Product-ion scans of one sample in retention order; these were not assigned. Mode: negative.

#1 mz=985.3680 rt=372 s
strong (>30%): 154.064 212.022 250.316 253.054 275.040 289.034 305.022 437.180 439.172 463.172 466.192 482.181 498.153 500.257 550.123 584.647 590.008 634.293 637.004 653.186 668.158 670.271 820.191 823.152 847.108 887.611 925.205 974.216

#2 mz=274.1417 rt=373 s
strong (>30%): 83.053 100.075 130.091 256.137
medium (5-30%): 59.018 69.036 71.050 78.985 80.972 84.976 97.047 101.030 112.077 115.042 117.925 123.054 125.036 126.059 128.115 131.101 137.049 139.085 144.065 156.047 168.143 177.903 212.141 228.128

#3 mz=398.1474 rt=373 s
strong (>30%): 41.998 45.993 58.031 59.010 61.992 71.015 75.005 80.964 83.050 89.019 98.024 101.026 105.024 109.032 112.016 113.018 122.976 126.058 128.037 129.011 130.047 140.988 142.054 143.028 159.024 177.028 218.014 262.082

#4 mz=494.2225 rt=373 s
strong (>30%): 87.007 100.038 104.034 174.079 244.079 389.154
medium (5-30%): 111.020 130.047 133.050 142.048 144.068 150.058 168.065 172.099 192.071 200.093 211.002 257.110 268.115 269.108 313.133 345.166 374.192 406.206 450.210 476.182
weak (<5%): 112.038 124.004

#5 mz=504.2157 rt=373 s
strong (>30%): 61.990 100.037 162.076 174.072 246.030 257.119 289.034 389.165
medium (5-30%): 80.967 87.015 104.034 123.972 144.056 161.056 172.099 193.036 200.093 221.037 244.090 259.103 268.111 269.120 283.123 311.008 374.200 384.169 406.218 441.324

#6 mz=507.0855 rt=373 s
strong (>30%): 165.040 253.047 374.024 416.025 442.080 464.043
medium (5-30%): 124.002 162.066 164.011 214.055 253.983 260.959 268.012 322.048 330.041 331.135 332.999 334.113 343.128 344.992 346.996 347.109 352.228 362.921 364.033 444.195 471.303 489.143

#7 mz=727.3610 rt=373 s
strong (>30%): 549.230
medium (5-30%): 104.040 139.054 141.063 225.052 266.110 309.157 327.127 341.121 371.159 505.223 512.059 519.217 531.243 537.229 544.052 546.050 547.525 551.178 557.033 560.764 561.163 562.219 640.289 683.322 697.305 709.301 725.081

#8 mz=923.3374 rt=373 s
strong (>30%): 727.319
medium (5-30%): 268.007 275.023 289.022 374.997 412.050 445.075 449.182 478.039 494.178 495.213 505.220 549.233 619.218 640.264 664.190 695.228 711.972 723.020 725.111 729.310 730.290 731.312 731.593 733.963 797.173 803.036 879.195

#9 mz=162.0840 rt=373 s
strong (>30%): 70.032 72.989 74.021 80.053 99.931 115.921

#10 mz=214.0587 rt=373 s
strong (>30%): 78.959
medium (5-30%): 140.010 152.995
weak (<5%): 96.967

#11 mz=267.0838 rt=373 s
strong (>30%): 79.955 124.005 192.028
medium (5-30%): 61.018 61.988 71.012 72.989 74.010 78.019 80.966 85.030 89.017 96.963 97.064 98.955 110.041 113.013 117.016 123.079 125.059 126.058 135.035 136.076 138.025 139.037 141.035 147.025 208.024

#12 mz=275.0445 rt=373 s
strong (>30%): 124.009 128.034 149.988 178.017 200.008 227.003 257.017
medium (5-30%): 42.000 59.012 61.992 72.994 75.011 79.960 80.915 82.035 86.022 87.006 99.061 101.078 102.945 111.007 113.028 115.026 144.072 207.040 209.053 229.023 245.997

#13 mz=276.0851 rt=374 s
strong (>30%): 61.988 78.959 140.012
medium (5-30%): 56.049 71.996 72.991 80.963 87.006 89.023 96.083 97.064 99.012 100.991 104.050 112.077 124.007 126.088 127.000 128.036 131.141 139.056 140.925 152.074 170.084 200.008 214.034 257.029 258.019

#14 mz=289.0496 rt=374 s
strong (>30%): 80.963 121.014 124.005 149.046 160.999 192.049 204.006 221.033 246.028
medium (5-30%): 79.956 94.002 122.035 138.042 147.028 150.027 151.019 164.059 166.071 176.011 178.030 203.022 272.005
weak (<5%): 41.999 59.015 61.992 66.009 96.060 219.022

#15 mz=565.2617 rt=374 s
strong (>30%): 175.074 289.034 389.155
medium (5-30%): 61.989 74.020 87.008 101.027 124.005 126.048 128.039 131.044 141.011 145.057 168.065 182.115 201.051 214.038 223.010 225.048 243.020 244.079 253.047 257.114 268.014 275.024 283.135 345.164 385.049

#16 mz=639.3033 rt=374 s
strong (>30%): 87.014 124.005 166.018 175.074 179.033 195.041 214.044 215.051 228.099 244.081 253.047 268.003 272.121 285.032 289.041 296.999 297.156 311.025 389.102 443.195 458.111 459.107 508.165 521.204 531.198 553.001 565.155 595.290

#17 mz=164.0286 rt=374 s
strong (>30%): 41.997 66.010 84.015 92.038 94.005 121.014

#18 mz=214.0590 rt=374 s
strong (>30%): 78.959
medium (5-30%): 140.008
weak (<5%): 152.995

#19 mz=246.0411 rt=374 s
strong (>30%): 59.953 80.971 82.026 83.023 102.055 113.025 114.020 116.066 137.036 138.022 146.047 149.006 149.974 166.078 168.083 179.054 202.092 224.027

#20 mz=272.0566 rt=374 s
strong (>30%): 42.000 61.989 72.990 78.924 79.952 80.967 83.053 95.052 95.954 104.037 106.036 106.979 108.020 110.007 112.043 124.015 136.010 138.022 139.029 140.013 145.097 152.037 153.041 154.028 182.012 192.049 214.051 228.054

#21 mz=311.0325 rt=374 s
strong (>30%): 59.013 75.011 85.028 101.024 121.014 147.030 164.022 170.985 186.038 268.014
medium (5-30%): 41.016 61.953 66.010 70.030 73.032 93.018 119.038 131.051 148.996 165.026 172.996 183.009 191.055 197.988 200.008 225.994 241.006 274.875

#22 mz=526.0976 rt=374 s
strong (>30%): 184.073 246.028 268.014 289.039 311.023
medium (5-30%): 71.013 86.022 97.029 101.031 101.861 112.010 112.988 118.998 121.016 157.025 161.044 164.018 182.012 183.005 185.826 214.057 269.009 295.081 296.265 310.057 311.159 314.236 448.120

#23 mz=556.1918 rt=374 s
strong (>30%): 214.049
weak (<5%): 140.010

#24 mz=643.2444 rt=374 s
strong (>30%): 214.047
weak (<5%): 78.955 140.015 140.986 152.995 519.230 563.249

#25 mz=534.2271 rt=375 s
strong (>30%): 192.084
medium (5-30%): 61.988 72.991 75.006 80.916 85.028 89.026 97.029 101.023 103.002 119.036 143.029 161.044 179.050 185.062 191.020 194.041 214.059 221.061 263.077 297.025 312.018 318.056 337.952 341.106 350.163 490.225 516.211

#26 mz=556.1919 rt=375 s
strong (>30%): 214.049
weak (<5%): 140.010 152.994

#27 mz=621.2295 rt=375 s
strong (>30%): 214.049
weak (<5%): 61.988 78.958 140.010 152.990 279.061 577.256

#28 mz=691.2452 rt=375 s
strong (>30%): 61.990 89.023 205.059 267.010 349.120 367.099 439.125 467.121 509.982 511.052 529.165 570.241 571.017 576.166 609.119 631.186 651.596 689.032
medium (5-30%): 90.050 112.982 122.976 143.029 156.945 161.042 169.034 169.184 213.040 494.197

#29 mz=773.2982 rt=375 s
strong (>30%): 214.042
medium (5-30%): 140.012
weak (<5%): 78.955 113.024 153.002 214.763 215.061 216.070 221.081 225.827 271.143 306.093 332.079 340.035 420.174 424.098 429.959 431.078 448.941 452.982 549.059 609.237 618.788 625.241 683.282 691.129 713.188 755.342

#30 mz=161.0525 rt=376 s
strong (>30%): 59.017 60.996 73.034 101.027
medium (5-30%): 41.008 41.997 43.019 53.009 55.029 67.023 71.018 73.926 83.022 87.013 95.013 99.030 115.057 127.988 130.041

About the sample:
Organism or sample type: Haliotis discus hannai
Mass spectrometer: ABI Sciex 5600 TripleTOF
Preparation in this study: Hepatopancreas of three pooled abalones ground in liquid nitrogen, extracted with methanol:acetonitrile:water 2:2:1, dried and reconstituted; HILIC UHPLC (BEH Amide) on TripleTOF 6600, positive and negative mode.
Acclimation: 30 °C for 62 days
Treatment: 31 °C acute heat for 3 hours
Method: negative ion mode, HILIC
Material: hepatopancreas
Sample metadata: chromatography: HILIC; Acquity UPLC BEH Amide (100 x 2.1mm, 1.7µm)
Title: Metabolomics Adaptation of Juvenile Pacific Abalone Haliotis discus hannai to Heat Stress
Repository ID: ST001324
